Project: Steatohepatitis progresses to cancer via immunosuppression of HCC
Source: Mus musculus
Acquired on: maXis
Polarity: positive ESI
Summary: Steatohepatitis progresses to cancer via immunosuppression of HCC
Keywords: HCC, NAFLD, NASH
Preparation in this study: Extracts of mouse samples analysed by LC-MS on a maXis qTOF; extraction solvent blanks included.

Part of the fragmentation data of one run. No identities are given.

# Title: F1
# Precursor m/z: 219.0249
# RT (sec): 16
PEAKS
219.0244	100;
90.9767	90;
147.0125	26;
104.9945	19;
135.0021	11;
158.9953	10;
195.0162	10;
135.9772	10;
179.0484	9;
84.0796	9;
130.0023	8;
110.0598	8;
129.1009	8;
177.0209	8;
178.9851	8;
182.9579	8;
151.9492	8;
174.0053	7;
150.9779	7;
116.9851	6;
200.9618	6;
98.9686	6;
159.0138	5;
140.0033	5;
197.9451	5;
159.9953	5;
177.0025	4;
82.9471	4;
159.0551	4
//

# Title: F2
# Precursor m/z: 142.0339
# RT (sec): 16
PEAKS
142.0337	100;
124.0223	42;
119.0182	34;
101.0067	24;
137.0276	17;
84.9584	12;
123.0383	9;
125.0266	9;
132.0175	9;
111.0050	7;
114.9868	6;
117.0382	6;
127.9416	5;
126.0235	5;
121.0146	4;
135.8650	4
//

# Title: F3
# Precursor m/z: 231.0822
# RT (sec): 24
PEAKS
231.0828	100;
132.9568	8;
100.0777	6;
113.9635	6;
208.9763	6;
132.0657	5;
144.9567	5;
185.0340	5;
125.0716	5;
190.9614	5;
185.2055	5;
118.0872	4;
165.9591	4;
123.9467	4;
148.9796	4;
162.9713	4;
180.0357	4;
194.2017	4;
101.0279	4;
173.0948	4;
150.9752	4;
151.9628	4;
159.0783	3;
177.0254	3;
169.0581	3;
214.0878	3;
214.9865	3;
167.0962	3;
140.0018	3;
157.1339	3;
159.1133	3;
195.0537	3;
215.0964	3;
86.0944	3;
130.9610	3;
141.0166	3
//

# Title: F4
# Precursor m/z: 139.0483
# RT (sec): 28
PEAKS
139.0471	100;
98.9741	34;
116.9845	24;
121.0355	21;
120.0386	6;
122.0382	6;
129.0235	6;
110.0589	5;
137.0407	2
//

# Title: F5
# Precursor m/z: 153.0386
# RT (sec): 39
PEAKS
153.0397	100;
110.0345	17;
142.0322	16;
143.0156	16;
130.9605	14;
78.9866	12;
129.9833	12;
133.0299	12;
135.0967	10;
109.9889	9;
113.9619	8;
98.9745	8;
84.0771	7;
140.9539	7;
140.9827	6;
132.0076	5
//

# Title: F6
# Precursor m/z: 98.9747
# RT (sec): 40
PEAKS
98.9751	100;
80.9810	13
//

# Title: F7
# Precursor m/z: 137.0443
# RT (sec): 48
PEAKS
137.0446	100;
125.0116	7
//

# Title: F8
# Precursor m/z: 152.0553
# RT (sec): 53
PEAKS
152.0529	100;
135.0280	33;
109.9881	11;
133.9715	8;
110.0285	8;
130.9554	8;
142.9517	8;
136.0346	7;
83.0524	7;
132.9561	5
//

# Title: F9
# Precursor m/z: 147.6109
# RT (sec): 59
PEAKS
107.0488	100;
112.1129	15;
130.0835	9;
75.0962	8;
107.0240	8;
120.0774	8;
101.0250	7;
133.0142	7;
139.0978	7;
84.0797	5;
108.0486	5;
106.9614	4
//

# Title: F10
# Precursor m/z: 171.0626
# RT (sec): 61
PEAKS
153.0549	100;
171.0629	62;
84.9573	48;
143.9973	19;
154.0528	19;
79.0540	13;
154.0993	13;
124.0302	12;
130.9607	12;
80.0176	11;
125.0604	11;
142.0325	11;
163.1222	11;
134.9411	10;
85.0662	8;
130.0210	8;
152.9299	8;
131.9533	7;
142.9514	6
//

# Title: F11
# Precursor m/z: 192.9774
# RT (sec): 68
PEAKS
192.9779	100;
132.9549	22;
175.9612	18;
183.0116	16;
171.9860	16;
169.9867	15;
132.9022	12;
142.9386	12;
182.0037	12;
143.9527	10;
153.9753	10;
167.0485	9;
175.1002	9;
163.9868	9;
174.9522	9;
149.9927	8;
174.9681	8;
170.1070	8;
185.9422	8;
164.9836	7;
175.0186	6;
145.0565	5;
168.9776	4
//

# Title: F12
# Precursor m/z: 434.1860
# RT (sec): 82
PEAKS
434.1887	100;
169.0953	16;
323.1611	10;
226.9371	8;
289.1700	7;
267.1808	6;
432.2127	6;
278.0857	6;
257.1953	6;
126.0541	6;
137.0434	6;
201.0663	5;
127.0842	5;
240.0327	5;
240.1688	5;
282.0853	5;
335.1179	5;
375.1482	5;
130.9982	4;
350.1452	4;
129.0990	4;
280.1659	4;
187.0493	4;
189.0046	4;
144.0703	4;
219.0853	4;
335.1911	4;
364.0928	4;
393.2254	4;
145.0483	4;
203.1357	4;
235.0528	4;
283.1212	4;
398.1897	4;
169.0428	4;
202.0684	4
//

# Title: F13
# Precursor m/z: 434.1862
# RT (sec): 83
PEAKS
434.1867	100;
148.0589	12;
130.0550	7;
323.1555	7;
169.0936	7;
431.7152	7;
267.1806	7;
389.1500	6;
201.0685	6;
215.1792	6;
242.9614	6;
147.1112	5;
192.0727	5;
359.0786	5;
272.1400	5;
226.9375	5;
224.0558	5;
232.1456	5;
298.1265	5;
96.0413	5;
292.8835	5;
397.1706	4;
162.0567	4;
352.0852	4;
432.1902	4;
187.0310	4;
218.0970	4;
302.1850	4;
399.0223	4;
123.0583	4;
141.0963	4;
268.9668	4;
273.1373	4;
374.0384	4;
382.0727	4;
86.0582	4
//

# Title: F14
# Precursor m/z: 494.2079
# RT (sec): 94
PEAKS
494.2087	100;
231.0738	6;
199.1070	5;
185.0818	4;
126.0531	3;
302.8059	3;
450.1849	3;
365.0741	3;
392.9992	3;
476.1599	3;
370.0880	3;
344.1651	2;
189.0951	2;
230.1009	2;
244.0832	2;
390.1265	2;
312.7384	2;
423.1965	2;
492.2337	2;
475.9390	2;
133.0578	2;
137.0636	2;
401.7097	2;
422.1872	2;
125.1120	2;
491.2076	2;
173.1231	2;
216.0880	2;
353.1696	2;
478.1941	2;
491.1750	2;
249.1725	2;
269.9892	2;
346.6531	2;
358.1923	2;
488.5441	2
//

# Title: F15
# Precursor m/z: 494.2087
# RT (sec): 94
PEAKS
494.2094	100;
199.1087	16;
133.0497	8;
136.0738	6;
148.0436	6;
204.0868	6;
245.0981	6;
156.0716	6;
276.1461	6;
491.2515	6;
476.1897	5;
398.6715	5;
123.1031	5;
353.1500	5;
145.0503	4;
310.0404	4;
125.0683	4;
491.2072	4;
187.0690	4;
213.1370	4;
237.0876	4;
112.0755	4;
315.0954	4;
315.8071	4;
355.1831	4;
431.1826	4;
397.1741	4;
488.2132	4;
200.0179	4;
247.0129	4;
255.0564	4;
492.2469	4;
85.0278	3;
116.9612	3;
127.0857	3;
127.1191	3
//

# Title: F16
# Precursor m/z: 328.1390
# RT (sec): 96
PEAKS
184.0724	100;
310.1273	74;
264.1190	58;
178.0848	57;
132.0809	53;
214.1208	49;
292.1134	47;
120.0771	45;
263.2384	40;
326.1751	38;
265.2491	33;
311.1368	31;
130.0485	29;
213.0810	28;
210.0926	26;
201.0161	26;
212.0824	26;
136.1148	25;
213.1199	25;
230.1162	25;
189.1216	24;
192.1006	24;
317.1055	24;
267.1136	23;
138.0336	22;
226.1234	21;
247.2453	21;
179.0374	20;
196.0622	20;
244.0934	20;
145.0595	20;
212.0129	19;
101.0717	19;
283.1224	19;
224.0298	18;
247.9926	18
//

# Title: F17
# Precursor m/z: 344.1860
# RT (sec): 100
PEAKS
344.1877	100;
86.0969	48;
228.1328	46;
225.1114	42;
342.1850	37;
342.1523	34;
286.1384	33;
228.0986	31;
306.1637	31;
327.1256	30;
110.0719	28;
194.1273	28;
211.1031	26;
245.1258	25;
116.0704	25;
129.0998	24;
213.1537	23;
325.1396	23;
209.0914	22;
84.0795	21;
111.0548	21;
326.1596	21;
213.1219	19;
126.0495	18;
197.1225	18;
136.0598	18;
190.0806	18;
303.0346	18;
142.1017	17;
143.1187	17;
178.0769	17;
250.0040	17;
169.1342	17;
181.9943	17;
225.2397	17;
242.0254	17
//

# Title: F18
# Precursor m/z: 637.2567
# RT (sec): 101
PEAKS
637.2541	100;
126.0518	39;
434.1811	25;
204.0808	21;
635.1954	21;
186.0737	16;
359.0851	16;
148.0558	16;
349.0140	15;
635.2713	15;
479.1006	14;
291.1275	14;
588.7183	14;
262.0773	13;
402.1347	13;
224.0869	12;
236.0735	12;
620.2369	12;
634.2541	12;
302.1002	11;
299.1313	11;
311.1163	11;
144.0641	11;
361.0440	10;
403.1189	10;
205.0697	10;
240.0810	10;
288.1317	10;
299.1705	10;
347.1469	10;
519.5170	10;
633.8229	10;
84.0766	9;
85.0278	9;
183.0700	9;
370.1341	9
//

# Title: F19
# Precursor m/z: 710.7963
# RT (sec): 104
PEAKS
190.0691	100;
619.7558	86;
187.0939	68;
146.0797	59;
553.7360	48;
620.2640	44;
554.2362	34;
510.7068	31;
452.1925	26;
125.0558	26;
168.0617	26;
186.0742	24;
620.7607	24;
336.1225	22;
138.0535	18;
143.0675	18;
201.1099	18;
155.0697	18;
137.0584	17;
208.0799	17;
708.3060	17;
129.0516	16;
495.2186	16;
204.0866	15;
394.1583	15;
289.1119	14;
525.1978	14;
84.0435	13;
596.2405	13;
625.1786	13;
157.0344	12;
191.0676	12;
87.0466	12;
154.0472	12;
621.2489	12;
707.2842	12
//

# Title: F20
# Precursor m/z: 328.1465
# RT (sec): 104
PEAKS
184.0700	100;
104.1022	48;
292.1175	45;
132.0778	35;
186.1228	33;
310.1238	33;
84.0812	30;
86.0972	29;
214.1229	26;
178.0824	24;
326.1182	20;
153.0969	20;
227.0895	19;
267.1356	19;
118.9691	18;
315.1097	18;
258.1514	17;
114.0695	17;
310.2814	17;
197.1313	16;
311.1307	16;
317.0527	15;
183.0490	14;
199.0616	14;
293.1780	14;
308.1767	14;
228.0733	14;
311.2758	14;
116.0629	14;
187.0560	14;
308.1969	14;
175.1127	13;
185.0482	13;
213.1081	13;
326.0436	13;
201.0704	13
//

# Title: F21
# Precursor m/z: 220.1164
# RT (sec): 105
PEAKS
220.1132	100;
202.1040	28;
120.0785	18;
184.1007	15;
136.0607	14;
209.7961	14;
174.0272	12;
195.0056	12;
142.1237	11;
168.0269	10;
163.1011	10;
204.0731	10;
156.0166	10;
82.0424	9;
113.9591	9;
84.0835	9;
128.0372	9;
144.0630	9;
85.0683	9;
98.9743	9;
110.0703	9;
182.0302	9;
161.0582	8;
176.1017	8;
89.8862	8;
138.9689	8;
149.0147	8;
116.0299	8;
131.0893	7;
142.0839	7;
130.0448	7;
177.0411	7;
203.1452	7;
150.0902	7;
174.9693	7;
103.0554	6
//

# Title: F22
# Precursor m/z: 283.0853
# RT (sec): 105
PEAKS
136.0595	100;
283.0886	10;
137.0655	10;
116.0693	6;
162.0875	6;
238.0398	6;
81.0343	5;
86.0929	5;
218.8751	4;
180.0614	4;
232.0536	4
//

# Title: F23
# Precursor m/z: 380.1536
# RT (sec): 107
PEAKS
316.0983	100;
378.1724	52;
179.0333	36;
334.1157	30;
197.0378	29;
317.1089	25;
178.0465	24;
298.0912	24;
229.1235	22;
378.2185	22;
170.0921	21;
363.1753	21;
143.0786	20;
355.1893	20;
208.0717	19;
353.1863	19;
102.0527	19;
189.0909	18;
245.1364	18;
238.0854	17;
347.1763	17;
201.0874	17;
266.0812	17;
136.0776	17;
325.0132	17;
339.0648	17;
352.1634	17;
191.0708	16;
196.0573	16;
335.1391	15;
339.2081	15;
84.0458	15;
150.0538	15;
239.0513	15;
268.8119	15;
360.1902	15
//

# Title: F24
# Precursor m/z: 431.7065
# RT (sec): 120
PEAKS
120.0794	100;
412.1750	44;
86.0955	43;
431.7056	39;
219.1136	36;
86.0616	29;
112.0851	24;
429.1635	21;
307.1687	19;
231.1344	19;
116.0663	18;
211.1094	18;
380.1203	18;
169.0978	18;
233.0887	17;
300.0885	17;
134.0570	16;
356.1727	16;
387.1588	16;
213.0879	16;
316.1527	16;
125.0759	15;
147.0877	15;
171.1117	15;
356.1385	15;
369.1698	15;
159.1006	15;
378.8167	15;
289.0885	14;
157.1371	14;
191.1199	14;
255.1723	14;
277.1288	14;
303.2002	14;
429.2319	14;
196.0782	13
//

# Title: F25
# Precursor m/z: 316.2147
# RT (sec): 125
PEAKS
216.1211	100;
116.0711	28;
86.0968	27;
217.1262	16;
159.0651	12;
227.1775	11;
314.2053	10;
176.0903	10;
218.1255	10;
201.1227	9;
199.1772	8;
134.0945	7;
182.0622	7;
129.1000	6;
270.1242	6;
200.1830	6;
295.0492	5;
84.0735	5;
186.1165	5;
171.1488	5;
314.1529	5;
84.0423	5;
200.0769	5;
185.0997	4;
173.1279	4;
227.1225	4;
230.1142	4;
267.1323	4;
306.1786	4;
300.1650	4
//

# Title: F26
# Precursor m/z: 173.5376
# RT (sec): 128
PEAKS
161.0118	100;
148.0366	70;
113.9620	52;
170.0157	52;
162.0518	32;
138.0074	15;
149.0410	13;
162.0262	12;
109.9665	8;
171.0350	7;
161.0474	7;
92.0464	6;
163.0145	6;
153.0290	6;
149.9392	6;
116.0591	6;
160.9831	5;
131.9699	5;
128.0718	5;
147.0116	5;
169.9687	5;
122.0140	5;
155.9893	5;
127.9727	5;
146.1466	5;
167.9746	5;
117.0512	4;
156.1006	4;
117.9653	4;
133.0482	4;
128.1037	4
//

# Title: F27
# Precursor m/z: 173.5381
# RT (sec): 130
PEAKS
161.0116	100;
148.0362	40;
170.0158	32;
147.0159	19;
162.0304	18;
171.0396	12;
161.0484	12;
150.0093	11;
113.9659	10;
97.0645	10;
152.0070	10;
138.0086	9;
149.0403	6;
109.9644	6;
143.0020	6;
90.9499	6;
159.0917	5;
171.0192	5;
118.9721	5;
165.0391	5;
131.0780	5;
163.0608	5;
128.0657	4;
130.0600	4;
161.1966	4;
114.9703	4;
162.0540	4
//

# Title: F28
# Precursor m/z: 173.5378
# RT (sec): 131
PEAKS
161.0121	100;
148.0378	63;
80.0102	18;
162.0317	18;
155.9711	15;
156.1393	15;
98.1064	14;
139.9563	13;
145.0682	13;
161.0488	13;
99.0798	11;
120.0415	11;
160.9194	11;
147.0119	11;
155.9528	11;
116.9983	10;
135.0778	10;
109.9688	10;
138.0045	9;
114.9504	8;
132.9548	8;
134.9739	8;
149.9607	8;
155.9319	8;
113.9610	7;
118.1085	7;
150.0074	7;
160.9859	7;
149.0005	6;
144.0376	5
//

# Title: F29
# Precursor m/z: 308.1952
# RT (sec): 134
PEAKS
175.0859	100;
157.0713	88;
84.0814	87;
158.0618	87;
86.0976	82;
289.0756	76;
265.2500	68;
130.0633	67;
112.0871	56;
243.0749	55;
146.0609	51;
132.0452	47;
173.9740	45;
250.1260	43;
290.0503	43;
261.0792	41;
176.0771	40;
176.0539	39;
171.1485	38;
109.0952	36;
292.0726	36;
120.0817	35;
266.1233	34;
289.1298	32;
81.0378	32;
147.0601	32;
200.1250	32;
127.0600	31;
306.1379	31;
247.2435	29;
245.2212	28;
100.0766	28;
253.0904	28;
263.2638	28;
144.0818	27;
224.1055	27
//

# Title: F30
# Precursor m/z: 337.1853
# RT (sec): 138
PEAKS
337.1819	100;
120.0847	37;
144.0680	29;
156.0771	27;
335.1483	26;
205.0858	24;
233.1597	23;
289.2014	22;
240.1419	22;
217.0932	21;
335.1748	21;
256.1713	20;
317.1783	20;
112.0853	19;
261.1693	18;
319.1131	17;
282.1193	17;
150.0554	15;
335.1217	15;
203.1103	14;
222.1022	14;
216.0520	14;
90.9521	14;
128.0885	14;
183.0835	14;
198.9995	14;
301.1898	14;
308.6855	14;
265.2542	13;
194.9711	13;
335.2171	13
//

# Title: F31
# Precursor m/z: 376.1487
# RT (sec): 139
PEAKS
376.1492	100;
86.0972	41;
184.0724	37;
366.1761	29;
120.0839	28;
374.1920	20;
229.1539	19;
329.1067	18;
162.0931	17;
148.0599	16;
267.0972	15;
268.0894	15;
110.0675	15;
313.1291	15;
360.1142	15;
368.8193	15;
104.1053	14;
302.1628	14;
364.1420	14;
374.1517	13;
164.0339	12;
341.2768	12;
335.1799	12;
361.2278	12;
120.0645	12;
248.1100	12;
333.1443	12;
346.0441	12;
216.1248	11;
339.0830	11;
373.8911	11;
257.1295	11;
361.6673	11;
110.0955	11;
189.0766	11;
203.1150	11
//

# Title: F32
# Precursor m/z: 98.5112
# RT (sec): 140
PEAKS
96.0078	100;
87.0029	76;
90.9484	24;
90.0067	20
//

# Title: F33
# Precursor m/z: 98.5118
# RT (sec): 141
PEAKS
87.0038	100;
96.0100	49;
77.9992	23;
82.0007	21
//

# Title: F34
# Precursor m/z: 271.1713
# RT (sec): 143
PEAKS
191.0686	100;
271.1721	23;
165.0887	23;
107.0485	20;
150.0658	15;
155.1161	14;
189.1291	14;
250.1650	13;
192.0698	13;
229.2020	11;
129.1393	11;
112.1110	10;
206.1159	4;
166.0938	4
//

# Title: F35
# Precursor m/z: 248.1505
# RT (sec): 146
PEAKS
248.1504	100;
225.0883	60;
155.1165	32;
229.1982	19;
210.0638	7;
119.0467	6;
226.0932	6;
120.0563	6;
112.1119	6;
131.0468	4;
227.1039	4;
240.1424	4;
230.2088	4;
115.1025	3;
129.1359	3;
178.0798	3;
84.0817	3;
181.0612	3;
203.2209	3;
211.9340	3;
227.1516	3;
211.0739	3;
182.0663	3;
91.0553	2;
113.0700	2
//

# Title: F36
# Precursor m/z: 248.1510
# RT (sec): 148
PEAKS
248.1519	100;
225.0902	63;
229.2014	31;
226.0929	17;
155.1155	12;
210.0642	11;
131.0478	7;
203.2180	7;
212.1690	6;
227.1468	6;
204.2207	6;
119.0522	6;
115.1018	5;
112.1096	5;
129.1349	5;
227.1279	4;
197.1049	4;
233.1564	4;
178.0843	4;
211.1082	3;
185.9341	3;
190.1004	3;
120.0574	3;
170.0858	3;
214.9974	3;
240.1377	3;
184.1590	3;
202.1093	3;
124.0850	3;
231.1017	3
//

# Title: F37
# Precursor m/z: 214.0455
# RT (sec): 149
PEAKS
214.0453	100;
191.9722	18;
132.9554	15;
143.9943	13;
150.9666	9;
125.9823	8;
191.1471	7;
84.9602	7;
140.1085	7;
192.1279	7;
211.1428	7;
155.0628	6;
182.0880	6;
149.9373	6;
130.0537	6;
140.0350	5;
97.1011	5;
102.9749	5;
112.0612	5;
145.0061	5;
130.0785	5;
153.0359	5;
167.9705	5;
162.0040	5;
159.9631	4;
141.0229	4;
142.9515	4;
209.9846	4;
156.0690	4;
172.1294	4;
210.1479	3;
128.9869	3
//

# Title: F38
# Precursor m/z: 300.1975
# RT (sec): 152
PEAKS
300.1973	100;
193.1352	25;
221.0783	18;
202.1037	18;
145.0485	16;
211.0800	15;
273.1233	13;
130.0658	13;
102.0900	13;
116.0431	13;
216.1223	13;
159.0919	12;
298.1340	12;
208.1381	12;
267.0369	10;
128.1113	10;
275.1355	10;
290.1313	9;
116.9853	9;
159.0707	9;
297.0856	9;
103.0755	8;
129.0998	8;
136.0692	8;
123.1129	8;
133.0599	8;
160.0670	8;
223.1236	8;
257.0575	8;
267.1358	8;
197.1020	7;
211.9787	7;
220.1101	7;
287.0495	7;
132.1056	7;
142.1219	7
//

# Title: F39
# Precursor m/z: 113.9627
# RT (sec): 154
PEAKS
113.9645	100;
90.9446	20;
103.0094	10;
98.0124	7;
91.1062	6;
90.8878	5
//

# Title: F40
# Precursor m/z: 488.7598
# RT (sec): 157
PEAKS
381.7080	100;
215.0998	64;
382.2123	35;
486.2594	33;
470.1834	30;
487.2574	30;
187.1023	27;
487.1679	26;
486.1849	25;
86.0955	24;
155.1181	22;
435.2013	22;
330.1394	21;
279.1413	19;
235.1330	18;
245.0972	18;
302.1660	18;
196.0500	18;
224.1001	18;
389.1208	18;
481.7568	18;
470.1557	17;
329.1089	17;
141.0990	16;
249.1339	16;
382.7225	16;
343.1269	16;
425.6682	16;
301.1228	15;
460.2430	15;
155.0822	15;
234.1098	14;
265.0884	14;
181.0598	14
//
